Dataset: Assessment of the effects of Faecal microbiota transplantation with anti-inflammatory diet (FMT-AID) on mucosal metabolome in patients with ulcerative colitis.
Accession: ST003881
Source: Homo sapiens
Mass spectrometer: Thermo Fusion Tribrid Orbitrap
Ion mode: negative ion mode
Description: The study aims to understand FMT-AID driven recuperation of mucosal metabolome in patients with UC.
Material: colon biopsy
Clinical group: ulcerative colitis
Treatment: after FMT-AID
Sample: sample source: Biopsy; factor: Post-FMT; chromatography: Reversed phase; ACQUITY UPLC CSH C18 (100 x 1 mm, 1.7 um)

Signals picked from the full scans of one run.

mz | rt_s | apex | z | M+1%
254.0705 | 263 | 4.5e4 | - | -
431.0761 | 263 | 3.8e4 | - | -
312.0025 | 263 | 3.4e4 | - | -
263.9971 | 263 | 3.3e4 | - | -
310.0022 | 263 | 3.1e4 | - | -
234.0409 | 263 | 2.8e4 | - | -
302.1360 | 263 | 2.7e4 | - | -
215.1038 | 263 | 2.4e4 | - | -
445.1200 | 263 | 2.3e4 | - | -
542.0610 | 263 | 2.2e4 | - | -
318.0102 | 263 | 1.9e4 | - | -
368.0341 | 263 | 1.7e4 | - | -
147.0450 | 263 | 1.7e4 | - | -
278.0522 | 263 | 1.6e4 | - | -
246.9943 | 263 | 1.5e4 | - | -
489.5715 | 263 | 1.4e4 | - | -
352.9842 | 263 | 1.3e4 | - | -
313.9980 | 263 | 1.3e4 | - | -
136.8916 | 263 | 1.2e4 | - | -
85.0293 | 263 | 1.1e4 | - | -
278.0307 | 263 | 1.1e4 | - | -
204.0336 | 263 | 9.7e3 | - | -
376.1186 | 265 | 1.6e5 | 1 | 17
105.0014 | 265 | 6.3e4 | - | -
388.0652 | 265 | 6.3e4 | 1 | 15
426.0690 | 265 | 6.1e4 | 2 | 33
316.1517 | 265 | 3.9e4 | - | -
329.0992 | 265 | 3.8e4 | - | -
270.1461 | 265 | 3.5e4 | - | -
168.0019 | 265 | 3.3e4 | - | -
298.0763 | 265 | 2.0e4 | - | -
173.0091 | 265 | 1.8e4 | - | -
327.0836 | 265 | 1.8e4 | - | -
609.1081 | 267 | 1.5e5 | 1 | 20
639.1187 | 267 | 1.2e5 | 1 | 23
655.1136 | 267 | 1.1e5 | - | -
296.1002 | 267 | 9.8e4 | - | -
65.2362 | 267 | 8.4e4 | - | -
173.5387 | 267 | 7.5e4 | - | -
399.1511 | 267 | 5.1e4 | - | -
91.0127 | 267 | 3.4e4 | - | -
342.1057 | 267 | 2.4e4 | - | -
671.0783 | 267 | 2.0e4 | - | -
112.0402 | 267 | 1.9e4 | - | -
696.2597 | 267 | 1.7e4 | - | -
90.9950 | 267 | 1.5e4 | - | -
183.0662 | 267 | 1.4e4 | - | -
308.1142 | 269 | 1.1e5 | - | -
190.0179 | 269 | 7.4e4 | - | -
298.0699 | 269 | 6.2e4 | - | -
321.0706 | 269 | 4.5e4 | - | -
235.0725 | 269 | 3.2e4 | - | -
180.0666 | 269 | 2.7e4 | - | -
333.0706 | 269 | 2.1e4 | - | -
259.0396 | 269 | 1.7e4 | - | -
226.9963 | 269 | 1.4e4 | - | -
89.0258 | 269 | 1.3e4 | - | -
497.1021 | 269 | 1.2e4 | - | -
296.0777 | 269 | 1.2e4 | - | -
405.0360 | 271 | 1.0e5 | - | -
338.0996 | 271 | 8.2e4 | 1 | 13
244.1304 | 271 | 8.0e4 | - | -
422.0261 | 271 | 5.6e4 | - | -
135.0450 | 271 | 5.4e4 | - | -
311.0887 | 271 | 5.2e4 | - | -
195.0524 | 271 | 4.1e4 | - | -
418.0134 | 271 | 3.8e4 | - | -
271.0825 | 271 | 3.7e4 | - | -
265.0832 | 271 | 2.0e4 | - | -
97.0657 | 271 | 1.6e4 | - | -
249.0516 | 271 | 1.1e4 | - | -
160.0695 | 271 | 1.0e4 | - | -
366.1308 | 272 | 6.3e4 | - | -
409.1367 | 272 | 2.7e4 | - | -
416.2153 | 272 | 2.0e4 | - | -
374.1571 | 272 | 1.8e4 | - | -
297.0981 | 272 | 1.8e4 | - | -
284.9912 | 272 | 1.7e4 | - | -
141.0192 | 272 | 1.3e4 | - | -
659.1473 | 272 | 1.2e4 | - | -
417.1170 | 272 | 1.2e4 | - | -
316.1880 | 272 | 1.1e4 | - | -
205.9357 | 272 | 1.1e4 | - | -
169.0870 | 272 | 1.1e4 | - | -
210.0772 | 274 | 1.1e5 | - | -
87.0450 | 274 | 8.6e4 | - | -
231.1351 | 274 | 6.7e4 | - | -
199.0224 | 274 | 6.6e4 | - | -
651.0976 | 274 | 6.1e4 | 1 | 19
300.0661 | 274 | 4.8e4 | - | -
175.0611 | 274 | 4.1e4 | - | -
247.0838 | 274 | 3.7e4 | - | -
208.0616 | 274 | 2.6e4 | - | -
214.9875 | 274 | 2.5e4 | - | -
346.1622 | 274 | 2.3e4 | - | -
388.1728 | 274 | 2.0e4 | - | -
373.0346 | 274 | 1.8e4 | - | -
302.1182 | 274 | 1.8e4 | - | -
308.1252 | 274 | 1.6e4 | - | -
226.0718 | 274 | 1.3e4 | - | -
372.9015 | 274 | 1.2e4 | - | -
476.5991 | 274 | 1.1e4 | - | -
241.0831 | 276 | 1.6e5 | 1 | 12
304.0788 | 276 | 1.2e5 | - | -
277.0598 | 276 | 1.1e5 | - | -
149.0243 | 276 | 9.1e4 | - | -
167.0349 | 276 | 6.6e4 | - | -
626.2434 | 276 | 5.6e4 | - | -
173.0819 | 276 | 4.4e4 | - | -
279.0571 | 276 | 3.4e4 | - | -
301.1518 | 276 | 3.2e4 | - | -
284.1617 | 276 | 3.1e4 | - | -
590.1259 | 276 | 1.2e4 | - | -
275.8800 | 276 | 9.9e3 | - | -
338.1360 | 276 | 9.8e3 | - | -
164.0352 | 278 | 9.2e4 | - | -
262.0392 | 278 | 7.2e4 | - | -
222.0772 | 278 | 5.9e4 | - | -
244.0286 | 278 | 3.4e4 | - | -
414.2725 | 278 | 2.5e4 | - | -
331.1626 | 278 | 2.0e4 | - | -
358.1733 | 278 | 1.9e4 | - | -
326.1247 | 280 | 9.3e4 | 1 | 14
293.1144 | 280 | 7.8e4 | - | -
258.1461 | 280 | 6.3e4 | - | -
205.0718 | 280 | 3.2e4 | - | -
369.1304 | 280 | 1.9e4 | - | -
219.0875 | 280 | 1.7e4 | - | -
340.1153 | 280 | 1.6e4 | - | -
396.1413 | 280 | 1.6e4 | - | -
394.1256 | 280 | 9.9e3 | - | -
297.0729 | 281 | 1.6e5 | - | -
585.1457 | 281 | 8.4e4 | 1 | 29
281.0874 | 281 | 6.9e4 | - | -
282.0754 | 281 | 5.5e4 | - | -
379.0553 | 281 | 3.8e4 | - | -
253.1308 | 281 | 3.7e4 | - | -
281.0263 | 281 | 3.5e4 | - | -
401.0274 | 281 | 2.7e4 | - | -
281.0898 | 281 | 2.7e4 | - | -
307.5338 | 281 | 2.7e4 | - | -
269.1120 | 281 | 2.3e4 | - | -
263.0676 | 281 | 2.2e4 | - | -
342.1672 | 281 | 2.0e4 | - | -
328.1515 | 281 | 1.9e4 | - | -
170.9870 | 281 | 1.7e4 | - | -
70.2693 | 281 | 1.7e4 | - | -
281.0932 | 281 | 1.4e4 | - | -
237.0882 | 281 | 1.4e4 | - | -
501.0053 | 281 | 1.3e4 | - | -
319.0340 | 281 | 1.2e4 | - | -
381.0035 | 283 | 1.5e5 | 1 | 10
371.0474 | 283 | 1.3e5 | 1 | 14
379.0455 | 283 | 1.3e5 | 1 | 14
158.0822 | 283 | 1.1e5 | - | -
225.0881 | 283 | 9.2e4 | - | -
433.0179 | 283 | 5.5e4 | - | -
319.0030 | 283 | 3.5e4 | - | -
607.1275 | 283 | 3.0e4 | - | -
429.9774 | 283 | 2.6e4 | - | -
447.9826 | 283 | 2.4e4 | - | -
616.0752 | 283 | 1.8e4 | - | -
366.0557 | 283 | 1.5e4 | - | -
601.1105 | 283 | 1.3e4 | - | -
377.9998 | 283 | 1.2e4 | - | -
238.9129 | 285 | 3.1e4 | - | -
281.0855 | 285 | 3.0e4 | - | -
314.1724 | 285 | 2.7e4 | - | -
255.0963 | 285 | 2.6e4 | - | -
194.9058 | 285 | 2.3e4 | - | -
318.1672 | 285 | 2.2e4 | - | -
402.9853 | 285 | 1.8e4 | - | -
443.1785 | 285 | 1.3e4 | - | -
629.1090 | 285 | 1.2e4 | - | -
264.0126 | 285 | 1.1e4 | - | -
449.5882 | 287 | 1.1e5 | 2 | 30
309.1093 | 287 | 1.1e5 | - | -
279.1353 | 287 | 5.8e4 | - | -
299.0459 | 287 | 3.5e4 | - | -
173.5395 | 287 | 3.5e4 | - | -
288.1567 | 287 | 3.3e4 | - | -
281.0233 | 287 | 3.3e4 | - | -
302.1722 | 287 | 3.3e4 | - | -
281.1284 | 287 | 2.7e4 | - | -
187.0612 | 287 | 2.5e4 | - | -
285.1094 | 287 | 2.1e4 | - | -
439.0350 | 287 | 2.1e4 | - | -
329.1831 | 287 | 2.0e4 | - | -
322.1410 | 287 | 1.9e4 | - | -
366.0158 | 287 | 1.5e4 | - | -
315.1452 | 287 | 1.4e4 | - | -
154.9749 | 287 | 1.3e4 | - | -
231.1351 | 288 | 1.6e5 | 1 | 12
278.1071 | 288 | 4.3e4 | - | -
235.1089 | 288 | 4.0e4 | - | -
423.0019 | 288 | 1.5e4 | - | -
171.0298 | 288 | 1.2e4 | - | -
220.0649 | 288 | 1.1e4 | - | -
221.0932 | 290 | 4.3e4 | - | -
469.2095 | 290 | 4.1e4 | - | -
247.1123 | 290 | 3.9e4 | - | -
156.0665 | 290 | 3.9e4 | - | -
217.0718 | 290 | 3.9e4 | - | -
91.0130 | 290 | 3.3e4 | - | -
155.0712 | 290 | 3.1e4 | - | -
343.1625 | 290 | 2.9e4 | - | -
374.1570 | 290 | 2.6e4 | - | -
380.1465 | 290 | 2.6e4 | - | -
299.1222 | 290 | 1.5e4 | - | -
153.0192 | 292 | 1.4e5 | 1 | 8
606.0748 | 292 | 6.3e4 | - | -
300.1818 | 292 | 4.3e4 | - | -
368.1692 | 292 | 3.7e4 | - | -
640.1026 | 292 | 2.4e4 | - | -
454.2309 | 292 | 1.9e4 | - | -
304.1517 | 292 | 1.9e4 | - | -
330.1672 | 292 | 1.8e4 | - | -
326.0519 | 292 | 1.7e4 | - | -
458.5885 | 292 | 1.0e4 | - | -
114.0559 | 292 | 1.0e4 | - | -
259.1301 | 294 | 1.5e5 | 1 | 12
188.0353 | 294 | 8.3e4 | - | -
245.1144 | 294 | 7.6e4 | - | -
387.0254 | 294 | 3.2e4 | - | -
400.0029 | 294 | 2.9e4 | - | -
313.1295 | 294 | 2.1e4 | - | -
281.1118 | 294 | 1.8e4 | - | -
276.0550 | 294 | 1.7e4 | - | -
648.2376 | 294 | 1.3e4 | - | -
277.1195 | 296 | 1.3e5 | - | -
281.0990 | 296 | 1.0e5 | - | -
318.0292 | 296 | 9.7e4 | - | -
464.2503 | 296 | 7.4e4 | - | -
254.0802 | 296 | 7.4e4 | - | -
173.5383 | 296 | 7.3e4 | - | -
530.2735 | 296 | 6.7e4 | 1 | 30
345.1781 | 296 | 5.4e4 | - | -
277.0866 | 296 | 4.7e4 | - | -
318.1097 | 296 | 3.9e4 | - | -
227.1038 | 296 | 2.4e4 | - | -
360.1778 | 296 | 2.4e4 | - | -
230.0460 | 296 | 1.7e4 | - | -
385.1730 | 296 | 1.6e4 | - | -
302.1359 | 296 | 1.5e4 | - | -
345.1069 | 296 | 1.5e4 | - | -
323.1250 | 296 | 1.2e4 | - | -
457.5857 | 297 | 1.4e5 | 2 | 32
88.0402 | 297 | 4.7e4 | - | -
348.0615 | 297 | 3.9e4 | - | -
272.1618 | 297 | 3.5e4 | - | -
354.0784 | 297 | 3.0e4 | - | -
473.2367 | 297 | 2.5e4 | - | -
317.0205 | 297 | 2.3e4 | - | -
316.0710 | 297 | 2.0e4 | - | -
303.0811 | 297 | 1.9e4 | - | -
264.0450 | 297 | 1.6e4 | - | -
359.1574 | 297 | 1.5e4 | - | -
146.0821 | 297 | 1.4e4 | - | -
304.5262 | 297 | 1.2e4 | - | -
89.0262 | 297 | 1.0e4 | - | -
275.0887 | 299 | 5.2e4 | - | -
438.0746 | 299 | 5.0e4 | - | -
357.2509 | 299 | 4.9e4 | - | -
194.1299 | 299 | 3.3e4 | - | -
550.0916 | 299 | 2.3e4 | - | -
221.0819 | 299 | 1.3e4 | - | -
244.1304 | 301 | 8.0e4 | - | -
265.1195 | 301 | 4.8e4 | - | -
274.0353 | 301 | 3.7e4 | - | -
160.0403 | 301 | 3.1e4 | - | -
562.1195 | 301 | 2.8e4 | - | -
178.0509 | 301 | 1.9e4 | - | -
224.0929 | 301 | 1.7e4 | - | -
123.0450 | 303 | 9.5e4 | - | -
184.0615 | 303 | 6.1e4 | - | -
301.1519 | 303 | 2.8e4 | - | -
332.1465 | 303 | 2.7e4 | - | -
235.0225 | 303 | 2.4e4 | - | -
123.0198 | 303 | 1.9e4 | - | -
392.1464 | 303 | 1.9e4 | - | -
154.9745 | 303 | 1.5e4 | - | -
305.0703 | 303 | 1.3e4 | - | -
286.0584 | 303 | 1.1e4 | - | -
229.1558 | 304 | 3.3e4 | - | -
430.2310 | 304 | 2.4e4 | - | -
438.5761 | 304 | 1.7e4 | - | -
128.9594 | 304 | 1.6e4 | - | -
229.8743 | 304 | 1.4e4 | - | -
241.8826 | 304 | 1.3e4 | - | -
628.1365 | 304 | 1.3e4 | - | -
386.2047 | 304 | 1.2e4 | - | -
179.9362 | 304 | 1.2e4 | - | -
306.1020 | 304 | 1.2e4 | - | -
446.9061 | 304 | 9.8e3 | - | -
285.9087 | 306 | 8.2e4 | - | -
115.0399 | 306 | 7.5e4 | - | -
102.9567 | 306 | 3.7e4 | - | -
161.0818 | 306 | 3.7e4 | - | -
225.8974 | 306 | 2.3e4 | - | -
465.0855 | 306 | 1.8e4 | - | -
236.9294 | 306 | 1.7e4 | - | -
727.4001 | 306 | 1.7e4 | - | -
154.0508 | 306 | 1.7e4 | - | -
222.9848 | 306 | 1.5e4 | - | -
371.1939 | 306 | 1.5e4 | - | -
325.8623 | 306 | 1.1e4 | - | -
186.9037 | 306 | 1.1e4 | - | -
388.1840 | 306 | 9.8e3 | - | -
239.9031 | 308 | 8.2e4 | - | -
164.9474 | 308 | 4.0e4 | - | -
175.9594 | 308 | 3.2e4 | - | -
178.9490 | 308 | 2.4e4 | - | -
335.1363 | 308 | 1.8e4 | - | -
274.1410 | 308 | 1.7e4 | - | -
186.9295 | 308 | 1.6e4 | - | -
307.8907 | 308 | 1.4e4 | - | -
261.8511 | 308 | 1.0e4 | - | -
174.0019 | 308 | 1.0e4 | - | -
610.0919 | 308 | 9.8e3 | - | -
253.1195 | 310 | 1.5e5 | - | -
549.0879 | 310 | 1.0e5 | - | -
627.1328 | 310 | 6.3e4 | - | -
415.2313 | 310 | 5.1e4 | - | -
278.0672 | 310 | 3.7e4 | - | -
392.1578 | 310 | 3.5e4 | - | -
318.1672 | 310 | 3.5e4 | - | -
376.0665 | 310 | 3.2e4 | - | -
216.0878 | 310 | 3.2e4 | - | -
280.0829 | 310 | 2.5e4 | - | -
258.1461 | 310 | 2.3e4 | - | -
306.0192 | 310 | 2.0e4 | - | -
248.0678 | 310 | 1.5e4 | - | -
371.9011 | 310 | 1.5e4 | - | -
350.1359 | 310 | 1.4e4 | - | -
296.0777 | 310 | 1.4e4 | - | -
291.8838 | 310 | 1.2e4 | - | -
628.0704 | 310 | 1.2e4 | - | -
212.9975 | 310 | 1.2e4 | - | -
141.0556 | 310 | 1.1e4 | - | -
110.0246 | 310 | 1.1e4 | - | -
238.9970 | 310 | 1.0e4 | - | -
273.1094 | 310 | 9.6e3 | - | -
251.1039 | 312 | 1.1e5 | 1 | 13
142.0508 | 312 | 5.9e4 | - | -
565.0482 | 312 | 5.3e4 | - | -
189.0768 | 312 | 5.0e4 | - | -
372.1779 | 312 | 4.1e4 | - | -
332.1253 | 312 | 3.4e4 | - | -
233.0569 | 312 | 3.0e4 | - | -
385.1554 | 312 | 2.9e4 | - | -
303.9137 | 312 | 2.8e4 | - | -
583.2737 | 312 | 2.8e4 | - | -
313.1295 | 312 | 2.5e4 | - | -
389.1680 | 312 | 2.3e4 | - | -
260.9164 | 312 | 1.7e4 | - | -
289.8856 | 312 | 1.5e4 | - | -
276.0915 | 312 | 1.5e4 | - | -
485.3096 | 312 | 1.5e4 | - | -
319.0913 | 312 | 1.3e4 | - | -
612.1216 | 312 | 1.1e4 | - | -
422.1093 | 312 | 1.0e4 | - | -
343.1988 | 312 | 1.0e4 | - | -
149.0277 | 313 | 1.1e5 | - | -
278.1148 | 313 | 8.4e4 | - | -
176.0386 | 313 | 8.4e4 | - | -
209.0667 | 313 | 2.8e4 | - | -
175.0611 | 313 | 2.4e4 | - | -
356.1446 | 313 | 1.6e4 | - | -
248.9001 | 313 | 1.2e4 | - | -
104.0207 | 313 | 9.9e3 | - | -
373.1731 | 315 | 1.0e5 | 1 | 16
482.2163 | 315 | 7.6e4 | - | -
364.1532 | 315 | 6.8e4 | - | -
165.0193 | 315 | 2.3e4 | - | -
247.0137 | 315 | 2.0e4 | - | -
450.0891 | 315 | 1.5e4 | - | -
403.1838 | 315 | 1.3e4 | - | -
382.1006 | 317 | 1.1e5 | 1 | 15
185.0431 | 317 | 7.2e4 | - | -
316.1516 | 317 | 4.6e4 | - | -
91.0017 | 317 | 4.2e4 | - | -
235.0212 | 317 | 3.2e4 | - | -
365.1468 | 317 | 2.0e4 | - | -
329.1832 | 317 | 1.9e4 | - | -
439.2200 | 317 | 1.9e4 | - | -
395.1569 | 317 | 1.6e4 | - | -
458.2258 | 317 | 1.5e4 | - | -
325.5372 | 317 | 1.5e4 | - | -
324.0371 | 317 | 1.0e4 | - | -
221.0932 | 319 | 1.5e5 | 1 | 13
315.1676 | 319 | 4.0e4 | - | -
667.0926 | 319 | 2.4e4 | - | -
292.1305 | 319 | 1.4e4 | - | -
245.1144 | 319 | 1.3e4 | - | -
402.1996 | 319 | 1.2e4 | - | -
313.0502 | 319 | 1.2e4 | - | -
305.0814 | 319 | 1.0e4 | - | -
144.0665 | 320 | 9.6e4 | - | -
284.0600 | 320 | 8.1e4 | 1 | 12
346.1622 | 320 | 7.3e4 | 1 | 18
